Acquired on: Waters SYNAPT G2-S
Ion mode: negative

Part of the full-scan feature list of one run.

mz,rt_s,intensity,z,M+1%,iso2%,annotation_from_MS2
234.989,99,2.8e3,-,-,-,
405.093,99,1.9e3,-,-,-,
181.035,103,1.7e5,-,-,-,
218.994,103,4.5e4,-,-,-,C7H7O6S-
138.030,103,9.6e3,-,-,-,
385.056,103,6.3e3,-,-,-,
382.093,103,5.4e3,-,-,-,
283.064,103,3.1e3,-,-,-,
317.046,103,2.2e3,-,-,-,
359.049,103,1.8e3,-,-,-,
161.985,107,1.3e5,-,-,-,
165.040,107,1.1e5,-,-,-,
197.066,107,1.7e4,-,-,-,C7H9N4O3-
310.110,107,8.8e3,-,-,-,
263.020,107,6.3e3,-,-,-,
315.067,107,4.9e3,-,-,-,
355.083,107,3.7e3,-,-,-,
108.021,107,3.2e3,-,-,-,
141.018,107,2.4e3,-,-,-,
220.973,111,8.1e3,-,-,-,
245.111,111,5.5e3,-,-,-,
301.052,111,5.0e3,-,-,-,
128.035,111,3.2e3,-,-,-,
249.058,111,2.7e3,-,-,-,
206.994,116,4.2e5,-,-,-,
227.995,116,1.3e5,1,8,4,C8H6NO5S-
273.999,116,8.5e4,1,10,-,
168.029,116,6.2e4,-,-,-,
279.094,116,4.0e4,-,-,-,
357.076,116,3.0e4,-,-,-,
393.096,116,2.5e4,-,-,-,
377.138,116,2.3e4,1,14,-,
232.973,116,1.6e4,1,8,-,
148.039,116,1.3e4,-,-,-,
249.004,116,7.8e3,-,-,-,
161.044,116,7.5e3,-,-,-,
145.061,116,6.1e3,-,-,-,
277.034,116,4.5e3,-,-,-,
329.082,116,4.4e3,-,-,-,
131.034,116,4.2e3,-,-,-,
366.076,116,2.4e3,-,-,-,
341.044,116,2.3e3,-,-,-,
354.077,116,2.2e3,-,-,-,
231.084,116,2.0e3,-,-,-,
370.071,119,7.9e5,-,-,-,
195.050,119,1.4e5,-,-,-,
324.067,119,1.1e5,-,-,-,
246.988,119,9.6e4,-,-,-,
303.067,119,9.2e4,-,-,-,
204.979,119,7.4e4,-,-,-,
233.010,119,4.3e4,-,-,-,
167.034,119,2.5e4,-,-,-,
125.023,119,2.4e4,-,-,-,
343.061,119,2.2e4,1,13,-,
175.023,119,2.0e4,1,9,-,
113.024,119,1.9e4,-,-,-,
227.101,119,8.8e3,-,-,-,
343.096,119,4.2e3,-,-,-,
153.055,119,3.4e3,-,-,-,
258.004,119,3.1e3,-,-,-,
389.101,119,2.4e3,-,-,-,
246.005,119,2.3e3,-,-,-,
415.080,119,2.1e3,-,-,-,
194.044,123,2.4e5,-,-,-,
375.123,123,2.1e5,1,15,-,
137.024,123,1.6e5,-,-,-,
361.144,123,1.1e5,1,15,-,
230.994,123,7.5e4,-,-,-,
150.055,123,7.5e4,-,-,-,
258.988,123,3.1e4,-,-,-,
258.041,123,2.0e4,-,-,-,
363.159,123,1.7e4,1,16,-,
151.039,123,1.6e4,-,-,-,
224.053,123,1.2e4,-,-,-,
111.008,123,1.1e4,-,-,-,
211.059,123,1.0e4,-,-,-,
267.095,123,7.9e3,-,-,-,
413.100,123,7.5e3,-,-,-,
543.123,123,5.3e3,1,34,-,
291.014,123,4.7e3,-,-,-,
427.116,123,4.0e3,-,-,-,
423.015,123,3.2e3,-,-,-,
162.021,123,3.2e3,-,-,-,
292.081,123,2.2e3,-,-,-,
173.007,123,2.1e3,-,-,-,
429.095,123,2.0e3,-,-,-,
187.060,123,1.8e3,-,-,-,
188.985,128,1.9e6,-,-,-,C6H5O5S-
109.029,128,2.6e5,-,-,-,
300.014,128,1.2e5,-,-,-,
303.014,128,1.2e5,-,-,-,
121.029,128,1.0e5,-,-,-,
313.052,128,3.5e4,-,-,-,
305.029,128,1.5e4,-,-,-,
137.060,128,5.8e3,-,-,-,
379.154,128,5.3e3,-,-,-,
291.050,128,4.7e3,-,-,-,
179.033,128,4.2e3,-,-,-,
217.015,128,4.1e3,-,-,-,
331.097,128,3.9e3,-,-,-,
157.049,128,3.7e3,-,-,-,
387.124,128,2.9e3,-,-,-,
145.049,128,2.5e3,-,-,-,
347.093,128,1.8e3,-,-,-,
261.004,131,4.8e5,1,8,4,
273.004,131,6.5e4,-,-,-,
247.025,131,5.5e4,-,-,-,
199.096,131,4.7e4,-,-,-,
230.010,131,3.5e4,-,-,-,
181.049,131,2.6e4,-,-,-,
304.081,131,1.9e4,-,-,-,
193.049,131,1.7e4,-,-,-,
201.111,131,1.2e4,-,-,-,
276.999,131,8.3e3,-,-,-,
163.039,131,8.1e3,-,-,-,
341.081,131,6.2e3,-,-,-,
303.141,131,5.7e3,-,-,-,
317.029,131,5.2e3,-,-,-,
385.107,131,3.3e3,-,-,-,
217.106,131,2.5e3,-,-,-,
401.138,131,2.4e3,-,-,-,
169.086,131,2.4e3,-,-,-,
415.116,131,1.8e3,-,-,-,
455.109,131,1.8e3,-,-,-,
172.990,136,3.1e5,-,-,-,C6H6O4S [M-H]-
369.076,136,5.9e4,-,-,-,
371.092,136,2.4e4,1,19,-,
359.129,136,2.0e4,1,18,-,
252.085,136,1.2e4,-,-,-,
153.019,136,8.8e3,-,-,-,
288.998,136,8.7e3,-,-,-,
415.153,136,7.9e3,1,21,-,
215.090,136,7.2e3,-,-,-,
259.116,136,6.5e3,-,-,-,
160.039,136,6.5e3,-,-,-,
220.059,136,4.4e3,-,-,-,
429.128,136,4.0e3,-,-,-,
399.121,136,3.5e3,-,-,-,
285.131,136,3.5e3,-,-,-,
209.043,136,3.3e3,-,-,-,
403.154,136,3.2e3,1,18,-,
287.146,136,1.9e3,-,-,-,
212.001,140,3.0e6,1,8,4,
218.995,140,1.9e5,-,-,-,C7H7O6S-
203.000,140,1.5e5,-,-,-,
245.010,140,5.2e4,-,-,-,
275.019,140,5.1e4,1,10,-,
240.979,140,4.6e4,-,-,-,
161.023,140,4.5e4,-,-,-,
345.150,140,4.2e4,-,-,-,
132.045,140,2.4e4,-,-,-,
401.101,140,1.1e4,-,-,-,
123.044,140,9.4e3,-,-,-,
409.146,140,6.1e3,-,-,-,
191.033,140,3.7e3,-,-,-,
135.044,140,3.3e3,-,-,-,
355.097,140,2.8e3,-,-,-,
333.114,140,2.4e3,-,-,-,
383.091,140,2.3e3,-,-,-,
320.112,140,2.1e3,-,-,-,
178.050,145,2.0e6,1,8,-,C9H8NO3-
145.061,145,5.3e5,-,-,-,
250.069,145,4.9e4,-,-,-,
379.085,145,4.0e4,-,-,-,
327.068,145,3.1e4,-,-,-,
399.159,145,2.4e4,1,21,-,
289.035,145,2.1e4,-,-,-,
128.035,145,1.3e4,-,-,-,
383.039,145,7.2e3,-,-,-,
210.075,145,5.3e3,-,-,-,
469.126,145,4.0e3,-,-,-,
149.060,145,3.4e3,-,-,-,
399.086,145,3.1e3,-,-,-,
305.101,145,3.1e3,-,-,-,
165.055,145,2.8e3,-,-,-,
248.093,145,2.7e3,-,-,-,
241.104,145,2.6e3,-,-,-,
234.077,145,2.0e3,-,-,-,
306.098,145,1.9e3,-,-,-,
287.019,148,3.8e5,-,-,-,
230.995,148,2.0e5,1,8,-,C8H7O6S-
241.117,148,1.8e5,-,-,-,
151.039,148,4.7e4,-,-,-,C8H7O3-
207.064,148,2.0e4,-,-,-,
373.108,148,1.9e4,1,14,-,
401.174,148,1.8e4,1,20,-,
357.113,148,1.7e4,-,-,-,
195.065,148,7.7e3,-,-,-,
335.130,148,6.3e3,-,-,-,
295.125,148,5.4e3,-,-,-,
395.090,148,4.7e3,-,-,-,
246.989,148,4.7e3,-,-,-,
443.184,148,4.3e3,1,20,-,
445.199,148,3.4e3,-,-,-,
167.034,148,2.7e3,-,-,-,
525.113,148,2.3e3,-,-,-,
361.108,148,1.8e3,-,-,-,
347.166,152,6.4e4,-,-,-,
230.011,152,2.8e4,-,-,-,
371.129,152,2.1e4,-,-,-,
415.026,152,8.5e3,-,-,-,
417.168,152,6.7e3,-,-,-,
369.113,152,3.2e3,-,-,-,
131.035,152,3.0e3,-,-,-,
197.080,152,2.9e3,-,-,-,
471.177,152,2.2e3,-,-,-,
213.075,152,2.0e3,-,-,-,
425.101,152,1.9e3,-,-,-,
419.148,152,1.8e3,-,-,-,
259.025,157,3.7e4,-,-,-,
367.098,157,2.1e4,-,-,-,
257.010,157,1.5e4,-,-,-,
193.034,157,1.1e4,-,-,-,
242.010,157,6.1e3,-,-,-,
177.055,157,5.2e3,-,-,-,
215.091,157,4.1e3,-,-,-,
299.073,157,3.9e3,-,-,-,
589.179,157,3.6e3,-,-,-,
368.075,157,2.7e3,-,-,-,
439.115,157,2.3e3,-,-,-,
179.070,157,2.3e3,-,-,-,
387.159,160,9.1e4,-,-,-,
201.112,160,5.2e4,-,-,-,
341.119,160,2.4e4,-,-,-,
343.134,160,1.6e4,-,-,-,
199.096,160,7.7e3,-,-,-,
455.147,160,5.1e3,-,-,-,
347.129,160,2.3e3,-,-,-,
237.073,160,2.3e3,-,-,-,
203.000,165,4.8e5,-,-,-,C7H7O5S-
345.150,165,1.9e5,1,14,-,
350.083,165,8.4e4,-,-,-,
413.136,165,1.1e4,-,-,-,
349.145,165,7.8e3,-,-,-,
157.086,165,6.8e3,-,-,-,
447.215,165,5.3e3,-,-,-,
363.123,165,4.5e3,-,-,-,
183.065,165,3.9e3,-,-,-,
333.114,165,2.4e3,-,-,-,
421.164,165,2.1e3,-,-,-,
205.048,165,1.8e3,-,-,-,
308.113,165,1.7e3,-,-,-,
230.995,168,3.3e4,-,-,-,
245.010,168,1.3e4,-,-,-,
151.039,168,1.2e4,-,-,-,
165.055,168,5.3e3,-,-,-,
187.006,173,5.9e6,-,-,-,C7H7O4S-
107.050,173,4.9e5,1,6,-,
427.189,173,2.2e4,1,24,-,
173.080,173,3.1e3,-,-,-,
351.065,173,1.9e3,-,-,-,
150.055,177,4.7e5,-,-,-,C8H8NO2-
273.003,177,1.6e4,-,-,-,
217.015,177,7.2e3,-,-,-,
193.049,177,4.3e3,-,-,-,
225.074,177,2.5e3,-,-,-,
137.024,177,2.4e3,-,-,-,
333.132,177,2.1e3,-,-,-,
203.000,180,4.8e4,-,-,-,C7H7O5S-
557.048,180,3.3e4,-,-,-,
373.107,180,9.2e3,-,-,-,
195.064,180,6.9e3,-,-,-,
123.045,180,6.8e3,-,-,-,
325.091,180,5.2e3,-,-,-,
395.088,180,5.0e3,-,-,-,
227.127,180,1.9e3,-,-,-,
375.123,185,1.7e4,1,18,-,
401.135,185,1.7e4,-,-,-,
145.061,185,1.6e4,-,-,-,
403.189,185,1.0e4,-,-,-,
165.054,185,9.4e3,-,-,-,
447.214,185,9.0e3,1,21,-,
579.029,185,8.9e3,-,-,-,
429.204,185,6.3e3,1,22,-,
397.105,185,5.0e3,-,-,-,
383.091,185,4.0e3,-,-,-,
233.009,185,3.4e3,-,-,-,
287.146,185,2.1e3,-,-,-,
415.151,185,1.9e3,-,-,-,
445.163,185,1.6e3,-,-,-,
185.080,189,4.8e4,-,-,-,
283.024,189,2.2e4,-,-,-,
401.174,189,1.0e4,1,23,-,
459.140,189,6.9e3,-,-,-,
431.219,189,5.5e3,-,-,-,
343.134,189,4.7e3,-,-,-,
141.091,189,4.5e3,-,-,-,
171.101,189,2.4e3,-,-,-,
181.990,189,2.2e3,-,-,-,
147.044,189,2.0e3,-,-,-,
495.173,189,2.0e3,-,-,-,
212.000,193,1.3e4,-,-,-,C8H6NO4S-
239.087,193,1.2e4,-,-,-,
243.121,193,5.7e3,1,13,-,
497.229,193,5.1e3,-,-,-,
357.113,193,4.4e3,-,-,-,
178.049,193,3.9e3,1,13,-,
265.103,193,2.9e3,-,-,-,
349.144,193,2.4e3,-,-,-,
425.099,193,2.3e3,-,-,-,
181.085,193,2.0e3,-,-,-,
299.018,193,1.8e3,-,-,-,
381.111,193,1.8e3,-,-,-,
341.118,197,7.2e3,-,-,-,
321.150,197,3.7e3,-,-,-,
297.039,197,3.1e3,-,-,-,
393.111,197,2.1e3,-,-,-,
405.112,197,1.7e3,-,-,-,
363.160,202,2.0e5,1,15,-,
439.152,202,3.8e4,1,20,-,
431.145,202,2.0e4,-,-,-,
236.090,202,8.8e3,-,-,-,
267.131,202,5.5e3,-,-,-,
441.165,202,3.9e3,1,15,-,
461.134,202,3.3e3,-,-,-,
507.138,202,2.8e3,-,-,-,
303.049,202,2.3e3,-,-,-,
285.130,202,2.2e3,-,-,-,
275.020,202,2.1e3,-,-,-,
369.112,202,1.9e3,-,-,-,
369.076,202,1.9e3,-,-,-,
193.049,205,4.9e3,-,-,-,
490.162,205,2.2e3,-,-,-,
333.059,205,1.6e3,-,-,-,
245.046,209,2.7e5,-,-,-,
449.194,209,5.1e3,-,-,-,
453.167,209,4.5e3,-,-,-,
313.033,209,4.4e3,-,-,-,
477.167,209,2.5e3,-,-,-,
471.176,209,1.9e3,-,-,-,
197.080,213,5.4e4,-,-,-,
219.062,213,3.8e4,1,11,-,
248.093,213,1.8e4,-,-,-,
153.091,213,1.4e4,-,-,-,
385.180,213,7.1e3,-,-,-,
425.174,213,5.7e3,-,-,-,
248.986,213,4.2e3,-,-,-,
135.045,213,3.6e3,-,-,-,
287.047,213,3.5e3,-,-,-,
135.081,213,3.0e3,-,-,-,
208.060,213,2.3e3,-,-,-,
385.142,213,2.3e3,-,-,-,
269.147,217,1.6e4,-,-,-,
387.195,217,9.5e3,1,18,-,
167.034,217,5.9e3,-,-,-,
347.166,217,3.8e3,-,-,-,
247.152,217,2.9e3,-,-,-,
245.137,217,2.8e3,-,-,-,
455.180,217,1.6e3,-,-,-,
207.062,222,8.2e3,-,-,-,
243.121,222,7.2e3,-,-,-,
273.004,222,4.7e3,-,-,-,
141.091,222,4.0e3,-,-,-,
383.090,222,2.7e3,-,-,-,
361.144,225,1.9e4,1,16,-,
313.088,225,7.3e3,-,-,-,
343.134,225,6.2e3,1,19,-,
383.126,225,5.8e3,-,-,-,
367.097,225,4.8e3,-,-,-,
193.049,225,4.5e3,-,-,-,
325.087,230,2.1e4,-,-,-,
385.162,230,1.3e4,1,22,6,
193.034,230,2.3e3,-,-,-,
345.150,233,7.1e4,1,16,-,
413.135,233,1.0e4,-,-,-,
397.142,233,6.4e3,1,24,-,
447.214,233,4.6e3,-,-,-,
241.105,233,3.8e3,-,-,-,
263.087,233,2.9e3,-,-,-,
197.117,233,2.2e3,-,-,-,
289.161,233,2.1e3,-,-,-,
453.129,233,2.0e3,1,38,-,
377.138,233,1.8e3,-,-,-,
465.128,233,1.6e3,-,-,-,
447.084,237,2.5e4,-,-,-,
359.129,237,1.0e4,1,20,-,
229.015,237,6.7e3,-,-,-,
245.137,237,5.6e3,-,-,-,
183.101,237,4.8e3,-,-,-,
427.114,237,4.5e3,-,-,-,
247.152,237,2.3e3,-,-,-,
267.118,237,2.2e3,-,-,-,
499.207,237,1.7e3,-,-,-,
473.120,237,1.7e3,-,-,-,
217.015,242,6.0e4,1,8,-,C8H9O5S-
425.137,242,2.0e4,-,-,-,
137.060,242,6.0e3,-,-,-,
459.141,242,5.7e3,-,-,-,
457.126,242,2.0e3,1,34,-,
401.174,245,1.0e4,-,-,-,
469.066,245,7.2e3,-,-,-,
383.165,245,5.4e3,-,-,-,
481.121,245,3.5e3,1,29,-,
265.104,250,3.7e3,-,-,-,
242.994,250,1.6e3,-,-,-,
345.150,253,1.2e5,1,15,3,
413.135,253,1.5e4,1,17,-,
245.010,253,1.1e4,-,-,-,
447.178,253,7.3e3,-,-,-,
469.159,253,2.0e3,-,-,-,
